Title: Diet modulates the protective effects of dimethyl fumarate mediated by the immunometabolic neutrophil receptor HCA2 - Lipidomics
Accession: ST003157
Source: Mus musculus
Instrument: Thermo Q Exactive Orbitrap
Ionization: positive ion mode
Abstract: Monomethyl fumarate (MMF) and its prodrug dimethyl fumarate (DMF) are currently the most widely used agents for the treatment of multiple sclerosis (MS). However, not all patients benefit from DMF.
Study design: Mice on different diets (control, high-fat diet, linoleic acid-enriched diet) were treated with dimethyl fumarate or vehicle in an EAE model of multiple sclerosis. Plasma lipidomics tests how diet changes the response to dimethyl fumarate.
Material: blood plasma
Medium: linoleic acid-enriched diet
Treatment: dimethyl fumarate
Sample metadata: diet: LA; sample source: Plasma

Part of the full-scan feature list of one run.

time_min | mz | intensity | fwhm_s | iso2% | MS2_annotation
20.21 | 1623.440 | 1.8e7 | 13 | 73 |
20.21 | 1519.378 | 1.8e7 | 8 | 53 |
20.26 | 846.752 | 4.7e8 | 14 | 18 | TG 50:3, C53H96O6 [M+NH4]+
20.26 | 896.768 | 1.0e8 | 19 | - |
20.26 | 773.661 | 7.1e7 | 14 | 15 |
20.26 | 551.502 | 5.4e7 | 16 | 7 |
20.26 | 575.502 | 4.6e7 | 16 | - |
20.26 | 547.471 | 3.0e7 | 14 | - |
20.26 | 1628.395 | 2.8e7 | 13 | 64 |
20.26 | 1524.333 | 2.1e7 | 11 | 51 |
20.26 | 1649.454 | 1.3e7 | 13 | 60 |
20.30 | 851.707 | 6.4e7 | 16 | 18 |
20.30 | 601.517 | 2.0e7 | 13 | - |
20.30 | 1654.410 | 1.7e7 | 14 | 61 |
20.30 | 573.486 | 1.5e7 | 13 | - |
20.30 | 1680.424 | 1.3e7 | 11 | 54 |
20.35 | 872.769 | 2.7e8 | 25 | - |
20.44 | 948.800 | 1.9e8 | 11 | - |
20.44 | 922.784 | 1.4e8 | 22 | - |
20.44 | 953.755 | 5.0e7 | 11 | - |
20.44 | 927.739 | 4.1e7 | 16 | - |
20.48 | 877.724 | 7.1e7 | 22 | - |
20.48 | 808.738 | 2.2e7 | 11 | 16 |
20.48 | 782.722 | 1.3e7 | 14 | 17 | TG 45:0, C48H92O6 [M+NH4]+
20.53 | 860.769 | 3.3e7 | 14 | - | TG 51:3, C54H98O6 [M+NH4]+
20.58 | 898.785 | 4.9e8 | 14 | - |
20.58 | 903.739 | 9.9e7 | 14 | - |
20.58 | 929.754 | 7.8e7 | 11 | - |
20.58 | 974.815 | 7.0e7 | 11 | - | TG 60:9, C63H104O6 [M+NH4]+
20.58 | 979.770 | 1.3e7 | 8 | 26 | C63H104NaO6+
20.58 | 936.799 | 1.3e7 | 11 | 18 | TG 57:7, C60H102O6 [M+NH4]+
20.58 | 1077.928 | 1.3e7 | 19 | - |
20.62 | 924.800 | 3.9e8 | 19 | - | TG 56:6, C59H102O6 [M+NH4]+
20.67 | 829.798 | 1.2e9 | 14 | 16 |
20.67 | 570.546 | 2.2e8 | 14 | 8 |
20.67 | 1660.533 | 7.6e7 | 8 | 65 |
20.67 | 834.753 | 7.4e7 | 14 | - |
20.67 | 828.792 | 7.2e7 | 11 | - |
20.67 | 1665.486 | 5.1e7 | 14 | 58 |
20.67 | 1634.523 | 3.1e7 | 8 | 73 |
20.67 | 1642.567 | 3.1e7 | 8 | - |
20.67 | 1639.472 | 2.0e7 | 8 | - |
20.67 | 1691.501 | 2.0e7 | 19 | 75 |
20.67 | 569.540 | 1.6e7 | 8 | - |
20.71 | 848.769 | 2.4e9 | 11 | 17 | TG 50:2, C53H98O6 [M+NH4]+
20.71 | 822.754 | 7.5e8 | 11 | 17 |
20.71 | 549.487 | 2.6e8 | 11 | - | C35H66O5 [M+H-H2O]+
20.71 | 575.502 | 2.0e8 | 14 | - |
20.71 | 577.518 | 1.7e8 | 14 | - | C37H69O4+
20.71 | 523.471 | 1.2e8 | 11 | 6 | C33H64O5 [M+H-H2O]+
20.71 | 853.724 | 1.2e8 | 16 | 18 | C53H98O6 [M+Na]+
20.71 | 1679.505 | 8.4e7 | 11 | 69 |
20.71 | 1705.520 | 8.2e7 | 11 | 67 |
20.71 | 1653.489 | 5.2e7 | 11 | 66 |
20.71 | 1684.457 | 4.5e7 | 14 | 54 |
20.71 | 827.709 | 3.8e7 | 14 | 30 | C51H96O6 [M+Na]+
20.71 | 1658.443 | 3.1e7 | 14 | 42 |
20.71 | 1686.550 | 2.7e7 | 11 | 79 |
20.71 | 1627.473 | 2.6e7 | 8 | - |
20.71 | 886.784 | 1.8e7 | 22 | - | TG 53:4, C56H100O6 [M+NH4]+
20.71 | 1632.428 | 1.3e7 | 11 | - |
20.76 | 874.785 | 2.2e9 | 14 | 19 |
20.76 | 950.816 | 3.7e8 | 14 | - |
20.76 | 796.738 | 2.2e8 | 11 | 17 | TG 46:0, C49H94O6 [M+NH4]+
20.76 | 601.518 | 9.7e7 | 14 | - |
20.76 | 1731.535 | 5.2e7 | 11 | 81 |
20.76 | 1710.472 | 4.1e7 | 14 | 73 |
20.76 | 551.503 | 3.1e7 | 16 | - |
20.76 | 1736.485 | 3.1e7 | 14 | 78 |
20.76 | 1757.548 | 2.6e7 | 14 | 56 |
20.76 | 912.799 | 2.3e7 | 16 | - |
20.76 | 801.693 | 1.4e7 | 14 | - | C49H94NaO6+
20.76 | 857.758 | 1.3e7 | 16 | 34 |
20.81 | 879.739 | 1.3e8 | 16 | - | C55H100O6 [M+Na]+
20.81 | 976.828 | 2.3e7 | 28 | - |
20.81 | 955.771 | 2.2e7 | 14 | - |
20.81 | 1762.500 | 1.7e7 | 16 | 69 |
20.85 | 1360.174 | 1.3e7 | 8 | - |
20.90 | 900.800 | 9.8e8 | 22 | - |
20.90 | 862.785 | 1.8e8 | 11 | 17 |
20.90 | 888.801 | 8.2e7 | 14 | 22 |
20.90 | 836.770 | 4.8e7 | 14 | 17 | TG 49:1, C52H98O6 [M+NH4]+
20.90 | 688.602 | 4.8e7 | 11 | - | CE 20:5, C47H74O2 [M+NH4]+
20.90 | 867.740 | 2.1e7 | 8 | - |
20.90 | 1810.585 | 1.7e7 | 8 | - |
20.90 | 1814.533 | 1.6e7 | 11 | 72 |
20.90 | 563.502 | 1.5e7 | 11 | - |
20.90 | 1783.563 | 1.5e7 | 19 | 77 |
20.90 | 1788.518 | 1.3e7 | 16 | 88 |
20.94 | 926.816 | 1.0e9 | 14 | - |
20.94 | 905.755 | 1.2e8 | 14 | - | C57H102O6 [M+Na]+
20.94 | 931.770 | 1.1e8 | 11 | 24 |
20.94 | 627.534 | 3.0e7 | 14 | - |
20.94 | 810.754 | 1.4e7 | 14 | 19 |
20.99 | 714.618 | 1.1e9 | 11 | 15 |
20.99 | 719.573 | 2.4e8 | 8 | 14 |
20.99 | 952.828 | 1.6e8 | 22 | - |
20.99 | 697.591 | 2.8e7 | 11 | - |
20.99 | 914.815 | 2.6e7 | 16 | - |
20.99 | 957.787 | 2.4e7 | 8 | - |
